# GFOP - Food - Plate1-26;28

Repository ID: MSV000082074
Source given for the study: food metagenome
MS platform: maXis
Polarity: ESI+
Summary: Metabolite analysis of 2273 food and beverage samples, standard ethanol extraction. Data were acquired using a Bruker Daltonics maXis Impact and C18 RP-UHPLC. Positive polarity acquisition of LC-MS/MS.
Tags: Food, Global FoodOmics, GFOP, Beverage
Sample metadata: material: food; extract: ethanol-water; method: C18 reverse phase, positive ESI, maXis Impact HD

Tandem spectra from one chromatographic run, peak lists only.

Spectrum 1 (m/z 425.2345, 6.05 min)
strong (>30%): 377.266 425.231
medium (5-30%): 133.067 135.045 149.013 164.983 167.025 215.074 378.268 407.228 409.234

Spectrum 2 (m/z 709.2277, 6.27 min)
strong (>30%): 135.045 173.060 203.071
medium (5-30%): 143.050 145.065 151.040 161.060 174.064 185.060 187.076 215.071 233.081 267.065 289.086 307.097 319.097 337.108
weak (<5%): 136.048 204.075 234.085

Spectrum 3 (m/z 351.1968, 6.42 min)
strong (>30%): 135.044 149.025 289.086 351.198
medium (5-30%): 129.068 147.044 151.039 161.060 173.060 185.059 187.074 203.085 209.058 215.073 219.081 231.077 247.075 249.093 261.092 266.058 267.071 274.066 277.090 279.067 303.230 304.075 307.098 319.096

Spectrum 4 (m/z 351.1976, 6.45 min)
strong (>30%): 135.045 303.230 351.197
medium (5-30%): 149.023 161.063 173.063 174.036 185.061 187.076 209.061 215.070 231.081 237.050 249.094 261.095 266.058 277.084 289.088 295.063 303.194 304.231 319.098 323.056 333.184
weak (<5%): 129.069 203.081 267.070 336.208

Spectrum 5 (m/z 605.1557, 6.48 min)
strong (>30%): 135.045 173.060 187.076 501.086 502.090
medium (5-30%): 136.047 143.049 151.040 157.066 161.060 164.986 174.063 185.060 192.978 203.070 233.081 259.005 265.014 277.015 297.005 305.012 307.098 337.108 351.051 427.048 455.042 499.088 503.090

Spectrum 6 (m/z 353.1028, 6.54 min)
strong (>30%): 135.045 151.039 185.060
medium (5-30%): 129.071 137.024 149.024 157.066 173.061 186.066 187.075 219.083 235.076 247.076 249.091 259.075 262.064 263.069 265.086 275.071 277.086 278.056 282.053 293.081 305.080 308.068 320.070 323.092 335.091

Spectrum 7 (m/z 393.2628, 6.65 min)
strong (>30%): 393.262
medium (5-30%): 115.037 149.024 301.187
weak (<5%): 133.066

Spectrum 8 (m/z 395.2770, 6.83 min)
strong (>30%): 395.276
medium (5-30%): 393.264 393.297
weak (<5%): 347.191

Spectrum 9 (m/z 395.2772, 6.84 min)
strong (>30%): 395.277
medium (5-30%): 393.270 393.298
weak (<5%): 379.316

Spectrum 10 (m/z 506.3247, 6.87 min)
strong (>30%): 337.274
medium (5-30%): 72.083 170.058 184.075 338.280 506.323
weak (<5%): 337.216

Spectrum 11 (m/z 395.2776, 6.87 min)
strong (>30%): 395.277
medium (5-30%): 393.264 393.297
weak (<5%): 195.118 379.307

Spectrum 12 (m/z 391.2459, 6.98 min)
strong (>30%): 391.246
medium (5-30%): 149.021 263.237

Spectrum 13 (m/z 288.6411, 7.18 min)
strong (>30%): 214.940 256.005
medium (5-30%): 86.099 95.089 104.108 124.999 146.975 164.983 170.915 179.054 181.027 184.071 188.926 196.929 206.936 222.950 226.941 229.984 232.950 237.994 240.097 240.957 252.953 254.008 257.007 270.964 274.013

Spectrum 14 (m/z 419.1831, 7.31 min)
strong (>30%): 419.185
medium (5-30%): 146.985 149.024 321.144
weak (<5%): 131.004 167.023 221.053

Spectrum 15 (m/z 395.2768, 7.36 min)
strong (>30%): 395.277
medium (5-30%): 333.151 335.160 353.173 354.179 393.300
weak (<5%): 393.245

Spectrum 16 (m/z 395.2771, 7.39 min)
strong (>30%): 395.278
medium (5-30%): 95.088 98.985 155.013 335.163 353.177 354.179 393.294

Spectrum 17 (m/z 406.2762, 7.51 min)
strong (>30%): 342.277 406.276
medium (5-30%): 116.964 134.973 164.986 192.138 223.065 225.045 226.043 315.252 343.282 391.248 393.970
weak (<5%): 187.999 197.085

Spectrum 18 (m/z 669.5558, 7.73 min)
strong (>30%): 184.073 346.273 622.031
medium (5-30%): 185.076 347.274 375.249 623.033
weak (<5%): 666.422

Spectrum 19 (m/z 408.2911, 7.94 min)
strong (>30%): 344.292 408.290
medium (5-30%): 164.984 192.139 345.294
weak (<5%): 126.089 164.107 393.266

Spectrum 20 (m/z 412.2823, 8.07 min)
strong (>30%): 412.282
medium (5-30%): 322.344 378.414
weak (<5%): 310.354 396.419

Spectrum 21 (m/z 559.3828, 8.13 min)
strong (>30%): 335.167
medium (5-30%): 245.228 263.237 333.158 336.171 337.273 351.164 353.177 409.203
weak (<5%): 123.118 264.241 334.170 410.208

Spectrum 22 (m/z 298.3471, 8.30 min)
strong (>30%): 256.264
medium (5-30%): 257.266 298.347

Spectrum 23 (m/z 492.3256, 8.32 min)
strong (>30%): 251.049 307.110 363.173 364.179
medium (5-30%): 308.110 419.233 420.236 441.221 448.285

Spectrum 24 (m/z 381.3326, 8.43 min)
strong (>30%): 129.050 381.330
medium (5-30%): 86.062 111.038 127.032 145.042 146.973 164.985 363.317 365.312
weak (<5%): 221.007 347.291 365.201

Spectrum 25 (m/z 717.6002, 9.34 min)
strong (>30%): 184.075 717.598
medium (5-30%): 411.343 412.354 433.331 439.383 575.496 576.505 577.525 578.521 579.524 580.544 581.530 601.513

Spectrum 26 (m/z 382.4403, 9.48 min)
strong (>30%): 184.073 236.239 382.441
medium (5-30%): 125.001 185.075 237.244

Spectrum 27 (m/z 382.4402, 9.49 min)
strong (>30%): 184.074 236.239 382.443
medium (5-30%): 86.097 105.072 125.002 185.079 237.241
weak (<5%): 81.070

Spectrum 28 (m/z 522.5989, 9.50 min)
strong (>30%): 522.596
medium (5-30%): 520.586
weak (<5%): 519.363 520.385

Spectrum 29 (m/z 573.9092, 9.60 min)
strong (>30%): 89.058 133.086 144.077 490.011 569.311 572.035
medium (5-30%): 177.106

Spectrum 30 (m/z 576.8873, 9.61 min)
strong (>30%): 576.887
medium (5-30%): 89.061 133.088 144.080

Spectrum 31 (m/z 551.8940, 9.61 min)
strong (>30%): 89.061 133.085 144.076 166.091 177.114 333.185 377.224 421.238 463.253 481.264

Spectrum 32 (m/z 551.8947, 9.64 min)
strong (>30%): 133.088

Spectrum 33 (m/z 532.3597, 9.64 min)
strong (>30%): 532.359
weak (<5%): 133.089 166.087 177.110 203.061 221.142

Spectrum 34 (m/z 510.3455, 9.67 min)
strong (>30%): 508.581 510.345
medium (5-30%): 144.076 507.404
weak (<5%): 89.060

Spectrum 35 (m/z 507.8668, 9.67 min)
strong (>30%): 89.061 133.087 144.077 177.115 333.192

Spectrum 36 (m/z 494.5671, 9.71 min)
strong (>30%): 494.568
weak (<5%): 270.311

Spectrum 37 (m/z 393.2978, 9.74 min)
strong (>30%): 149.024 184.074
medium (5-30%): 109.102 125.000 150.029 185.077 236.238 393.299
weak (<5%): 121.038

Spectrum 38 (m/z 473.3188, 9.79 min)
strong (>30%): 305.131 361.194
medium (5-30%): 116.054 172.116 249.068 306.132 362.197 417.254 418.261

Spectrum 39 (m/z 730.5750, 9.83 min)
strong (>30%): 184.073 339.291 340.294
medium (5-30%): 135.117 155.010 265.255 307.299 308.302 337.272 392.294 589.556 590.562 593.552
weak (<5%): 95.089 133.087 185.079 294.316 393.294 591.542

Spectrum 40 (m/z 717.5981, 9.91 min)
strong (>30%): 717.603
medium (5-30%): 184.074 339.294 411.347 433.328 439.375 461.357 575.510 577.510 579.531
weak (<5%): 340.294 437.361 440.380 580.538 617.513

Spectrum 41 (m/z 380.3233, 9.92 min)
strong (>30%): 184.074 236.238
medium (5-30%): 125.001 237.236
weak (<5%): 82.063 340.353

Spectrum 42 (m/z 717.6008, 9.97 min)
strong (>30%): 717.600
medium (5-30%): 109.103 184.074 262.254 339.290 411.343 412.350 433.333 439.380 575.509 577.524 579.531 601.515 697.471
weak (<5%): 340.298 433.227 434.322 440.399 461.359 462.362 602.519

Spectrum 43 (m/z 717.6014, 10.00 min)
strong (>30%): 717.600
medium (5-30%): 184.076 339.287 340.291 411.353 412.351 433.228 433.329 439.380 461.362 575.509 577.518 578.519 579.528 580.542 601.515
weak (<5%): 239.235 247.243 277.219 434.328 437.358 440.380

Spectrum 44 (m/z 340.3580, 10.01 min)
strong (>30%): 340.357
medium (5-30%): 88.077 338.345
weak (<5%): 95.088 121.103 149.131

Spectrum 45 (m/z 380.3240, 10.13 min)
strong (>30%): 184.074 236.239
medium (5-30%): 125.000 185.079 237.241 340.359

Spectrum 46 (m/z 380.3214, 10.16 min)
strong (>30%): 184.074 236.237
medium (5-30%): 125.002 185.077 237.241
weak (<5%): 264.269

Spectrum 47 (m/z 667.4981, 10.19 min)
strong (>30%): 313.219
medium (5-30%): 172.115 181.105 209.103 211.117 285.226 293.193 295.205 311.210 314.222 315.218 331.227 337.275 387.254 389.246 405.263 649.489

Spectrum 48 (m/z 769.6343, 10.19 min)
strong (>30%): 184.074
medium (5-30%): 769.630
weak (<5%): 631.568

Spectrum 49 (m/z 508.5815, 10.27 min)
strong (>30%): 508.584
weak (<5%): 507.324

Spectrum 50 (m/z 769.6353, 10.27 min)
strong (>30%): 184.074 769.630
medium (5-30%): 465.397

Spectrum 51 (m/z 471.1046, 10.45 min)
strong (>30%): 116.054 172.117
medium (5-30%): 251.048 286.038 307.111 363.177 469.323 471.103
